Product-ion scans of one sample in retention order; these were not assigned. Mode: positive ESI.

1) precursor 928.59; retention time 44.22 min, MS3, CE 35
Product m/z  norm. int.
347.29  11
426.68  3
446.64  8
452.82  6
455.18  4
565.60  5
583.33  18
589.31  3
593.01  4
637.29  3
640.73  3
661.62  5
672.06  3
724.19  4
728.61  7
741.60  4
746.54  15
747.58  9
755.56  26
764.15  7
810.49  9
817.77  6
819.59  53
824.70  3
831.32  5
835.67  4
836.41  3
875.03  100
875.70  7
880.12  14
884.11  29
884.85  10
893.29  7
908.63  13
909.61  3
910.62  13

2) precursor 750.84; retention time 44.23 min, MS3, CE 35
Product m/z  norm. int.
267.81  5
296.19  100
355.99  5
367.33  53
395.22  76
533.45  10
561.42  12
583.60  12
585.31  8
602.52  24
619.63  16
661.83  3
682.36  5
706.56  17
715.32  6
721.10  21
736.62  34

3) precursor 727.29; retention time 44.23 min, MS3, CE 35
Product m/z  norm. int.
294.99  19
296.18  52
297.59  7
357.71  6
366.55  5
367.33  12
368.34  5
395.30  100
396.59  10
426.24  9
492.49  10
529.88  2
590.29  5
596.15  24
597.26  3
628.82  14

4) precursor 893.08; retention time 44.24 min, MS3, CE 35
Product m/z  norm. int.
305.95  4
375.22  4
453.16  4
455.26  10
456.11  4
471.66  4
503.41  5
554.16  4
555.53  9
583.46  41
584.68  8
590.52  7
602.32  5
642.03  8
689.47  6
696.71  9
714.50  9
737.65  15
741.23  8
742.01  5
746.45  71
747.09  12
747.72  14
755.57  100
781.78  10
795.82  10
809.47  8
810.62  12
819.57  98
820.28  50
828.77  28
844.71  12
868.55  5
875.29  27
877.55  4
884.32  7

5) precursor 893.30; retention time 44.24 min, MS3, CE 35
Product m/z  norm. int.
375.09  9
455.32  6
538.12  4
583.28  31
584.35  4
590.55  10
602.41  6
687.72  4
689.59  4
697.51  7
698.46  5
730.38  5
737.61  4
741.43  20
742.11  4
746.68  43
747.60  5
751.83  5
755.48  87
756.21  8
771.09  10
795.98  11
809.62  5
810.85  7
811.69  13
819.78  100
820.44  12
826.38  4
828.53  19
829.40  4
835.69  9
844.87  9
870.73  4
875.18  10
877.68  6
878.73  10

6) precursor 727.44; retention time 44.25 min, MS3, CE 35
Product m/z  norm. int.
212.22  3
267.68  4
276.29  5
296.17  31
297.20  7
341.98  11
356.19  3
367.20  38
368.53  4
375.46  7
395.19  100
396.20  8
436.53  2
488.92  21
491.17  4
492.44  7
504.21  4
585.37  6
590.56  4
593.45  6
596.05  73
602.22  38
682.26  7

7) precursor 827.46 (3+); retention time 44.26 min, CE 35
Product m/z  norm. int.
409.17  4
508.27  9
526.34  3
580.37  3
607.32  18
625.37  6
750.86  54
815.60  7
928.59  100
978.06  29
1027.56  15
1125.61  5
1126.37  2
1931.73  3
1939.43  3
1946.58  2
1957.38  3
1958.16  7
1963.26  9
1965.01  20
1969.91  3
1976.23  2
1977.19  6
1981.38  12
1987.77  3
1988.74  9
1990.20  2
1992.01  29
1997.55  4

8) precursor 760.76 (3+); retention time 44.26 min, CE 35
Product m/z  norm. int.
409.15  3
508.26  9
607.29  18
625.40  4
684.29  66
685.00  3
748.93  9
828.74  100
829.84  2
878.31  38
893.42  3
927.53  10
928.16  5
1025.91  5
1937.40  3
1939.52  3
1950.03  3
1964.64  4
1970.32  7
1977.19  3
1983.97  2
1993.86  3

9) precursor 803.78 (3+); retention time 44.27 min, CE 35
Product m/z  norm. int.
409.19  3
508.33  9
526.40  2
607.29  18
625.44  4
727.15  58
727.81  3
729.05  2
791.90  7
893.07  100
924.94  2
942.58  35
992.09  15
1001.09  2
1090.28  5
1906.00  5
1910.57  3
1918.94  7
1921.75  6
1940.95  10
1948.93  2
1954.25  6
1959.72  3
1966.72  5
1971.99  5
1975.90  12
1991.43  30
1992.03  5
1994.68  3
1995.37  3
1998.13  29
1998.75  55

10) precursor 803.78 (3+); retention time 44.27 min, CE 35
Product m/z  norm. int.
409.17  3
508.20  13
509.15  4
526.27  2
607.30  17
608.37  4
625.41  4
727.42  80
728.56  4
792.08  10
893.31  100
894.09  22
942.86  39
943.64  7
992.27  20
993.16  3
1090.68  4
1869.83  3
1879.88  2
1910.48  3
1920.70  8
1931.07  2
1958.34  5
1984.31  3
1985.84  5
1988.00  4
1989.63  7
1991.86  3
1999.32  4

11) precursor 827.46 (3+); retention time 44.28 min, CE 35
Product m/z  norm. int.
409.21  3
508.16  10
526.25  3
607.32  16
608.31  3
625.41  7
751.18  54
752.45  2
816.19  7
928.86  100
929.76  29
978.36  28
979.37  11
1027.81  13
1028.65  5
1126.12  2
1802.56  5
1869.73  3
1872.12  3
1911.15  3
1938.65  5
1949.46  3
1976.50  4
1979.36  12
1984.62  9
1989.61  3
1992.13  7
1999.39  6

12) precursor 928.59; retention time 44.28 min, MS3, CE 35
Product m/z  norm. int.
453.14  8
455.42  12
458.19  4
468.66  6
566.17  4
581.54  4
583.41  30
584.55  4
648.55  5
661.43  8
684.44  5
687.99  6
692.92  4
697.20  5
706.08  12
710.34  8
729.00  4
741.61  10
746.52  40
755.52  53
764.77  18
809.67  6
810.73  6
817.38  5
819.57  59
820.99  4
828.51  13
833.17  4
875.05  100
875.70  16
884.10  47
893.31  5
908.66  13
910.40  16
911.32  6
919.66  36

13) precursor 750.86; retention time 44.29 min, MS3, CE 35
Product m/z  norm. int.
296.14  35
367.09  17
395.26  100
426.21  19
637.34  21
661.50  27
666.95  11

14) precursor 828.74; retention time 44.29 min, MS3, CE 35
Product m/z  norm. int.
399.06  6
425.15  9
426.37  19
427.42  17
455.49  39
461.48  13
462.67  8
486.73  16
555.41  12
583.48  65
585.39  13
598.51  7
602.36  9
617.22  13
641.60  15
696.06  7
697.88  20
716.00  9
722.41  7
737.35  14
741.60  11
742.55  13
746.52  74
747.21  16
755.61  100
756.25  44
764.53  28
765.19  12
780.05  52
780.65  11
782.15  6
787.11  13
809.61  18
810.64  24
819.53  16
820.31  36

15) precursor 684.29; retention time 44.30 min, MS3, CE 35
Product m/z  norm. int.
196.87  22
296.09  100
367.03  26
368.45  23
370.04  5
395.25  44
396.21  15
443.79  6
537.36  9
538.02  21
544.71  5
583.40  9
617.40  4
647.69  5

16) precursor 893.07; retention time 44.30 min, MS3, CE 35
Product m/z  norm. int.
283.41  9
356.45  12
375.26  14
425.47  9
429.20  5
572.52  3
583.48  43
636.18  6
689.47  6
694.83  7
700.09  8
706.12  11
722.54  22
723.60  6
737.63  20
746.59  70
747.20  14
755.42  61
756.16  4
760.23  4
761.61  4
790.95  6
809.50  13
811.18  14
819.59  100
828.66  12
836.28  3
844.67  18
869.80  5
875.21  8
882.46  12

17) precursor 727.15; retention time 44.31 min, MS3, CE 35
Product m/z  norm. int.
296.18  85
395.24  80
555.45  21
590.35  100
601.90  61
608.26  50
689.48  27

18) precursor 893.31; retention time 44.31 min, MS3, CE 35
Product m/z  norm. int.
280.16  4
342.34  4
375.35  5
427.37  7
453.17  9
455.32  10
456.06  3
472.42  4
503.81  8
542.36  4
566.45  4
583.43  44
590.52  7
598.45  5
602.60  5
613.57  13
697.06  4
723.17  6
730.43  5
731.58  3
741.36  4
746.75  95
747.70  7
755.35  40
756.02  18
756.63  9
795.97  6
809.46  13
810.97  16
819.82  100
820.70  14
828.61  10
844.82  14
855.55  5
875.22  12
884.22  11

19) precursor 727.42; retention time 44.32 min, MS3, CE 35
Product m/z  norm. int.
251.17  3
296.22  70
367.43  70
395.31  100
396.46  11
453.95  6
492.51  4
584.47  8
587.15  42
591.26  3
595.86  38
601.97  45
642.23  11
653.46  3
657.36  4
666.42  29
683.49  12

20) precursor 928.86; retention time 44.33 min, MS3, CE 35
Product m/z  norm. int.
342.27  12
453.23  9
513.77  10
566.31  11
572.39  11
581.75  8
583.49  27
584.53  9
730.35  10
737.51  12
742.32  10
746.75  49
755.79  98
763.98  22
778.56  10
787.59  9
809.36  20
810.85  19
811.60  10
817.49  11
819.77  68
824.53  11
826.60  13
829.08  10
861.32  9
870.08  24
875.03  44
875.63  73
876.31  38
880.44  9
884.21  100
885.06  10
885.80  15
897.37  12
909.67  11
910.92  10

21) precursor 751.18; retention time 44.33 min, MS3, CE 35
Product m/z  norm. int.
296.21  85
297.07  34
324.25  3
367.23  17
395.39  100
425.24  13
464.11  9
619.99  72
686.09  35
701.11  17
736.41  13

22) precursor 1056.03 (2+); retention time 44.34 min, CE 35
Product m/z  norm. int.
378.22  23
465.37  12
738.32  37
739.45  14
858.35  10
947.78  10
956.77  37
965.57  54
966.21  18
1038.39  15
1173.66  13
1274.70  21
1355.65  9
1373.63  100
1374.79  41
1488.76  18
1489.89  12
1504.83  21
1646.80  48
1647.72  12
1715.78  9
1733.79  96
1734.84  42
1871.53  13
1873.49  11
1909.58  41
1926.30  21
1948.42  17
1958.48  18
1969.85  10
1974.80  17
1979.10  14
1984.24  15
1987.01  12
1997.54  22
1998.26  39

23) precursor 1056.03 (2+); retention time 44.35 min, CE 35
Product m/z  norm. int.
378.33  15
465.42  7
738.37  39
837.49  8
848.51  7
858.56  6
867.54  11
924.88  7
947.50  12
956.47  42
965.58  44
1005.28  21
1038.12  9
1173.84  11
1273.76  6
1274.68  51
1373.65  100
1459.79  6
1486.75  6
1488.97  25
1504.78  27
1575.71  6
1646.54  32
1647.15  16
1715.91  15
1733.87  100
1827.23  8
1888.78  9
1911.29  30
1954.23  10
1955.77  11
1959.02  5
1981.73  53
1984.07  16
1985.33  86
1993.44  21

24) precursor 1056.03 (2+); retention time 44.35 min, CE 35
Product m/z  norm. int.
378.27  23
465.22  23
738.32  37
739.30  20
858.79  18
907.71  14
925.17  10
938.38  11
947.86  21
956.99  60
965.97  57
966.65  11
1038.77  16
1275.58  19
1373.88  75
1374.80  83
1375.69  12
1489.03  17
1489.92  14
1504.84  13
1505.76  29
1646.83  27
1647.75  53
1648.83  13
1716.78  15
1733.94  40
1734.87  100
1735.86  21
1911.30  66
1924.34  33
1941.17  57
1943.99  50
1963.29  20
1969.90  30
1973.90  24
1974.80  16

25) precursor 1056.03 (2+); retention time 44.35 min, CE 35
Product m/z  norm. int.
378.22  14
465.24  13
738.31  36
739.22  28
868.54  10
948.29  14
957.09  35
957.77  35
965.94  21
966.70  53
999.44  11
1174.71  15
1275.70  11
1374.19  72
1374.91  36
1375.68  65
1488.70  9
1489.67  15
1490.79  16
1505.49  21
1506.79  24
1646.71  8
1647.76  43
1648.83  42
1717.86  10
1733.86  23
1734.82  65
1735.79  92
1736.79  12
1913.83  10
1957.42  13
1966.21  17
1972.56  14
1982.31  36
1988.16  8
1995.40  100

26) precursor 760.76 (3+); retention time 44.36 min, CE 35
Product m/z  norm. int.
508.25  15
607.42  17
684.27  93
685.34  6
748.85  6
828.71  100
878.23  47
893.09  6
893.80  7
927.73  31
943.00  8
1895.50  32
1903.33  9
1904.83  8
1909.68  7
1918.57  17
1922.19  48
1938.28  20
1945.39  12
1950.11  17
1963.29  9
1965.32  6
1966.51  5
1967.18  47
1968.26  63
1974.03  10
1975.83  16
1980.39  9
1984.70  8
1988.27  8
1990.00  11
1990.63  9
1991.82  40
1992.59  9
1997.75  7
1999.24  5

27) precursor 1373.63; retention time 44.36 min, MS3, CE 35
Product m/z  norm. int.
553.54  11
607.10  25
614.37  9
615.93  9
654.76  5
664.59  10
705.52  7
735.54  12
749.62  24
767.43  3
864.63  4
873.19  8
882.90  3
890.35  5
897.69  4
909.64  5
932.35  4
945.60  9
967.61  14
981.44  19
995.76  9
1029.54  16
1042.27  14
1048.62  12
1159.75  7
1163.51  12
1213.47  7
1243.01  5
1258.49  4
1263.65  5
1291.82  6
1301.87  6
1311.15  14
1329.76  5
1337.53  45
1355.70  100

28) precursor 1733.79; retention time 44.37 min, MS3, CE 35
Product m/z  norm. int.
540.22  37
661.70  31
1372.20  28
1560.92  32
1607.38  18
1715.35  25
1715.96  23
1723.34  36
1729.83  100

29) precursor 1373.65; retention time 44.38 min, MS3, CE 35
Product m/z  norm. int.
424.22  9
491.62  3
553.48  7
557.16  14
624.65  6
630.50  9
658.56  8
670.60  12
684.97  15
686.28  4
707.65  3
749.46  22
763.38  8
767.58  96
801.84  13
817.64  18
880.66  3
906.60  15
932.82  22
945.44  15
965.34  5
994.68  8
999.43  20
1035.28  10
1062.67  12
1091.59  14
1159.84  5
1173.79  17
1242.58  10
1256.62  10
1259.22  3
1260.67  15
1337.72  33
1338.81  13
1344.06  5
1355.73  100

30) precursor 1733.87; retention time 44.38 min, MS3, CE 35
Product m/z  norm. int.
683.63  17
767.56  27
834.67  20
869.37  36
918.28  17
1014.69  13
1208.66  16
1254.51  100
1291.75  16
1295.62  20
1360.44  47
1571.86  36
1585.18  25
1588.47  22
1706.00  37
1716.07  6

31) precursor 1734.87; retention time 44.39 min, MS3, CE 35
Product m/z  norm. int.
780.37  80
815.52  19
917.93  31
925.71  81
939.91  64
969.64  36
976.71  23
1028.75  82
1065.24  37
1082.34  25
1127.74  100
1141.02  20
1154.96  63
1167.44  81
1223.57  21
1228.41  47
1240.61  71
1242.80  22
1269.78  70
1324.71  23
1384.90  27
1418.21  56
1453.79  61
1471.77  30
1473.63  38
1488.82  42
1505.73  30
1572.23  25
1600.50  20
1619.09  35
1641.40  22
1697.96  55
1699.19  49
1706.16  20
1715.53  88
1716.94  68

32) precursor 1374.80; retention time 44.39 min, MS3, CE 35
Product m/z  norm. int.
426.03  6
471.51  2
553.54  4
622.55  12
623.70  9
627.45  6
650.72  6
651.58  11
669.56  11
749.59  8
764.31  10
767.56  73
768.55  88
818.75  21
830.91  7
880.52  16
945.63  9
1030.57  11
1060.80  2
1061.45  18
1093.92  12
1110.35  10
1112.89  10
1146.48  5
1156.75  10
1194.52  5
1225.42  4
1244.21  23
1260.89  36
1287.51  6
1327.65  6
1339.08  11
1355.46  13
1356.73  100

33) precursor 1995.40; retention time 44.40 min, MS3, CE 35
Product m/z  norm. int.
1678.66  5
1821.10  24
1841.06  6
1847.01  10
1855.62  9
1887.34  9
1889.58  98
1901.42  28
1908.55  5
1915.44  10
1918.17  5
1919.30  7
1923.93  6
1926.64  5
1936.63  20
1939.39  17
1940.50  15
1945.61  100
1946.49  11
1949.50  24
1951.96  71
1955.19  19
1959.12  5
1961.26  15
1963.02  5
1966.91  22
1973.10  5
1975.63  29
1977.38  27
1978.04  8
1980.67  61
1981.87  26
1984.43  22
1988.33  13
1989.85  30
1991.31  6

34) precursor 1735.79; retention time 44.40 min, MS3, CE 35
Product m/z  norm. int.
533.44  34
652.91  13
678.66  9
768.23  10
771.50  23
830.47  16
877.18  13
918.44  11
961.14  10
1006.61  16
1033.95  25
1047.80  21
1058.76  7
1092.57  14
1128.60  10
1178.84  16
1208.68  16
1241.54  10
1252.72  19
1288.90  16
1373.96  17
1419.48  13
1454.88  11
1456.20  11
1472.42  13
1524.44  15
1536.72  24
1572.60  23
1576.67  13
1603.76  7
1605.00  11
1619.92  9
1672.56  8
1698.56  20
1716.76  100
1717.65  7

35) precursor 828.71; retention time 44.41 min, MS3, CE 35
Product m/z  norm. int.
313.32  36
314.16  41
342.23  65
462.35  48
471.72  15
473.55  28
583.44  72
617.82  25
746.35  81
755.84  38
819.52  100

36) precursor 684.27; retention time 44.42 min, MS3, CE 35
Product m/z  norm. int.
211.43  100
296.49  27
580.90  76

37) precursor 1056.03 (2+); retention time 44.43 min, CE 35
Product m/z  norm. int.
378.20  14
465.29  10
738.26  31
767.40  8
837.31  7
849.44  6
858.60  8
938.54  8
947.79  12
956.80  34
965.46  25
966.07  10
1005.59  13
1006.31  7
1038.10  8
1173.71  11
1274.42  10
1373.63  62
1374.79  29
1488.76  20
1489.88  9
1504.78  16
1575.75  8
1646.77  29
1647.72  16
1715.81  9
1733.84  82
1734.74  27
1918.12  10
1930.00  22
1939.67  100
1944.72  26
1980.48  8
1985.96  23
1994.98  17
1998.58  10

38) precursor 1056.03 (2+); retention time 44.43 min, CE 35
Product m/z  norm. int.
378.20  19
465.34  10
623.25  6
738.32  26
767.52  12
858.54  11
915.95  7
938.52  10
947.73  9
956.59  27
965.58  42
1005.54  45
1037.98  11
1040.39  6
1173.64  14
1189.45  8
1268.06  6
1274.34  16
1373.75  100
1488.83  15
1504.82  21
1646.75  38
1715.86  9
1733.77  87
1923.21  7
1929.77  19
1940.76  8
1946.74  12
1969.83  12
1973.37  9
1977.45  13
1978.55  6
1991.89  39
1992.75  20
1996.99  12
1999.43  7

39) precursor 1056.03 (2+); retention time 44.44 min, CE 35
Product m/z  norm. int.
378.23  24
465.18  9
738.28  34
739.36  18
858.70  11
867.54  9
916.54  10
957.06  48
965.95  61
966.95  12
1038.64  10
1174.57  9
1373.75  74
1374.67  89
1375.70  18
1488.70  15
1489.70  18
1504.85  16
1505.78  23
1647.00  31
1647.86  52
1648.84  11
1733.84  37
1734.86  100
1735.92  24
1851.87  10
1900.23  18
1918.38  11
1933.04  11
1934.20  19
1958.74  29
1971.91  9
1972.61  81
1974.87  16
1984.68  27
1989.04  11

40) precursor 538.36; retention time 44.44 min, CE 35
Product m/z  norm. int.
310.17  18
395.31  34
423.23  100
520.21  2

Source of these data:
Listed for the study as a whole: food metagenome, blank sample
Instrument: LTQ-FT (Thermo Fisher Scientific)
Sample: food: Pork hum; organism: food metagenome
Project: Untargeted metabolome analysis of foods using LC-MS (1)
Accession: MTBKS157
